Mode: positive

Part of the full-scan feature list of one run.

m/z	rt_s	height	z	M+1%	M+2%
901.701	43	4.3e1	-	-	-
729.784	43	4.2e1	-	-	-
899.719	43	4.2e1	-	-	-
110.683	43	3.9e1	-	-	-
123.045	43	3.5e1	-	-	-
500.860	43	3.1e1	-	-	-
684.776	43	2.9e1	-	-	-
568.810	43	2.6e1	-	-	-
943.717	43	2.2e1	-	-	-
156.017	43	1.9e1	-	-	-
555.819	43	7.7e1	-	-	-
611.851	43	6.6e1	-	-	-
100.030	43	5.9e1	-	-	-
498.871	43	5.9e1	-	-	-
481.828	43	5.6e1	-	-	-
870.760	43	5.1e1	-	-	-
497.882	43	4.9e1	-	-	-
117.952	43	4.2e1	-	-	-
752.794	43	4.0e1	-	-	-
285.889	43	3.8e1	-	-	-
153.034	43	3.2e1	-	-	-
243.006	43	3.2e1	-	-	-
567.810	43	3.1e1	-	-	-
152.039	43	3.0e1	-	-	-
398.810	43	2.8e1	-	-	-
538.846	43	2.6e1	-	-	-
186.963	43	2.1e1	-	-	-
447.793	43	2.1e1	-	-	-
984.716	43	2.0e1	-	-	-
355.921	43	2.0e1	-	-	-
886.261	43	1.8e1	-	-	-
483.825	44	6.6e1	-	-	-
141.966	44	6.4e1	-	-	-
615.818	44	5.8e1	1	61	-
185.962	44	5.1e1	-	-	-
327.880	44	4.8e1	-	-	-
222.904	44	3.9e1	-	-	-
265.921	44	3.9e1	-	-	-
241.994	44	3.9e1	-	-	-
233.917	44	3.0e1	-	-	-
840.774	44	2.8e1	-	-	-
656.800	44	1.7e1	-	-	-
244.864	44	5.9e1	-	-	-
300.897	44	5.7e1	-	-	-
443.852	44	4.8e1	-	-	-
368.861	44	3.0e1	-	-	-
149.955	44	2.1e1	-	-	-
426.801	47	7.4e1	-	-	-
1194.301	47	5.8e1	-	-	-
582.656	50	7.5e1	-	-	-
388.890	52	4.2e1	-	-	-
203.049	52	8.3e1	-	-	-
118.091	52	4.7e1	-	-	-
221.027	52	2.5e1	-	-	-
199.037	53	2.5e1	-	-	-
427.070	55	6.1e1	-	-	-
134.051	55	5.9e1	-	-	-
163.060	56	7.2e1	-	-	-
835.192	56	6.6e1	-	-	-
677.131	56	6.1e1	-	-	-
1408.323	56	5.1e1	-	-	-
112.055	56	5.0e1	-	-	-
738.096	56	7.7e1	-	-	-
322.072	56	7.6e1	-	-	-
136.065	56	6.1e1	-	-	-
146.094	56	6.1e1	-	-	-
836.076	56	3.0e1	-	-	-
645.115	57	6.4e1	-	-	-
396.020	57	4.6e1	-	-	-
715.098	57	3.7e1	-	-	-
475.158	57	2.9e1	-	-	-
304.143	57	2.9e1	-	-	-
456.063	57	2.1e1	-	-	-
776.052	57	4.9e1	-	-	-
174.891	58	3.3e1	-	-	-
133.066	58	2.1e1	-	-	-
500.995	59	4.1e1	-	-	-
212.844	59	2.3e1	-	-	-
549.031	59	1.7e1	-	-	-
623.018	60	6.9e1	-	-	-
244.984	60	6.1e1	-	-	-
169.014	60	4.1e1	-	-	-
758.939	60	2.6e1	-	-	-
125.025	60	1.5e1	-	-	-
141.021	60	1.4e1	-	-	-
184.075	60	2.9e1	-	-	-
607.056	60	2.8e1	-	-	-
105.116	60	2.0e1	-	-	-
554.925	60	2.0e1	-	-	-
138.060	61	4.5e1	-	-	-
113.027	62	1.4e1	-	-	-
227.015	62	3.0e1	-	-	-
143.034	62	1.4e1	-	-	-
494.987	63	3.1e1	-	-	-
494.978	63	3.2e1	-	-	-
335.051	63	2.6e1	-	-	-
230.990	65	2.2e1	-	-	-
455.092	65	2.1e1	-	-	-
215.013	65	1.4e1	-	-	-
175.118	65	1.9e1	-	-	-
116.076	66	1.6e1	-	-	-
230.985	67	2.4e1	-	-	-
143.039	67	1.5e1	-	-	-
115.045	67	1.5e1	-	-	-
242.988	68	4.6e1	-	-	-
321.959	69	2.4e1	-	-	-
322.957	69	2.7e1	-	-	-
138.060	69	2.5e1	-	-	-
321.944	69	2.0e1	-	-	-
275.992	70	2.1e1	-	-	-
157.016	71	2.9e1	-	-	-
543.100	71	3.2e1	-	-	-
141.965	72	2.1e1	-	-	-
362.982	73	4.6e1	-	-	-
184.077	74	1.5e1	-	-	-
128.953	74	1.4e1	-	-	-
141.961	75	2.5e1	-	-	-
247.035	76	2.7e1	-	-	-
275.985	77	2.4e1	-	-	-
514.091	78	3.3e1	1	34	-
543.088	79	3.8e1	-	-	-
130.052	79	2.4e1	-	-	-
161.093	80	8.0e1	-	-	-
112.055	80	3.1e1	-	-	-
189.038	80	1.9e1	-	-	-
141.960	81	2.1e1	-	-	-
247.037	81	2.0e1	-	-	-
438.958	82	2.6e1	-	-	-
128.951	82	2.2e1	-	-	-
145.016	84	1.4e1	-	-	-
134.042	84	2.1e1	-	-	-
141.964	86	2.8e1	-	-	-
104.059	86	4.5e1	-	-	-
118.093	88	2.3e1	-	-	-
128.958	88	1.5e1	-	-	-
462.959	89	5.8e1	-	-	-
277.022	89	3.6e1	-	-	-
141.959	89	2.4e1	-	-	-
143.034	89	7.0e1	-	-	-
461.953	89	4.1e1	-	-	-
320.131	89	1.5e1	-	-	-
113.029	90	7.0e1	-	-	-
450.959	90	6.8e1	-	-	-
125.027	90	6.7e1	-	-	-
141.020	90	6.4e1	-	-	-
405.962	90	6.0e1	-	-	-
407.005	90	4.2e1	-	-	-
588.025	90	1.5e1	-	-	-
230.985	91	7.7e1	-	-	-
147.032	91	4.4e1	-	-	-
148.063	91	3.4e1	-	-	-
448.942	91	1.5e1	-	-	-
215.012	91	6.8e1	-	-	-
157.014	91	6.2e1	-	-	-
175.026	91	2.8e1	-	-	-
158.012	91	1.5e1	-	-	-
111.012	92	8.3e1	-	-	-
215.015	92	6.2e1	-	-	-
406.125	92	4.1e1	-	-	-
116.075	92	1.6e1	-	-	-
433.956	92	1.5e1	-	-	-
407.993	92	1.4e1	-	-	-
229.151	92	6.2e1	-	-	-
673.132	92	6.0e1	-	-	-
175.114	92	2.1e1	-	-	-
201.955	93	2.7e1	-	-	-
381.062	93	3.6e1	-	-	-
187.106	93	2.2e1	-	-	-
346.112	94	1.6e1	-	-	-
188.097	94	1.5e1	-	-	-
246.149	95	1.5e1	-	-	-
113.969	96	3.0e1	-	-	-
292.128	97	2.4e1	-	-	-
256.126	98	3.2e1	-	-	-
130.972	99	2.7e1	-	-	-
130.053	99	4.8e1	-	-	-
128.958	99	2.8e1	-	-	-
182.085	99	2.2e1	-	-	-
129.025	99	1.6e1	-	-	-
113.968	100	2.6e1	-	-	-
381.064	101	1.6e1	-	-	-
322.071	101	2.9e1	-	-	-
141.963	103	5.6e1	-	-	-
158.963	104	4.2e1	-	-	-
158.966	108	4.2e1	-	-	-
538.094	108	3.5e1	-	-	-
645.129	109	6.4e1	-	-	-
696.038	109	5.2e1	-	-	-
157.999	109	1.8e1	-	-	-
130.053	109	6.6e1	-	-	-
153.077	110	1.6e1	-	-	-
816.227	110	4.4e1	-	-	-
219.128	110	2.2e1	-	-	-
113.037	111	6.6e1	-	-	-
130.968	111	1.6e1	-	-	-
145.011	112	1.9e1	-	-	-
205.119	112	2.2e1	-	-	-
119.054	113	6.8e1	-	-	-
407.982	113	2.5e1	-	-	-
169.015	113	2.0e1	-	-	-
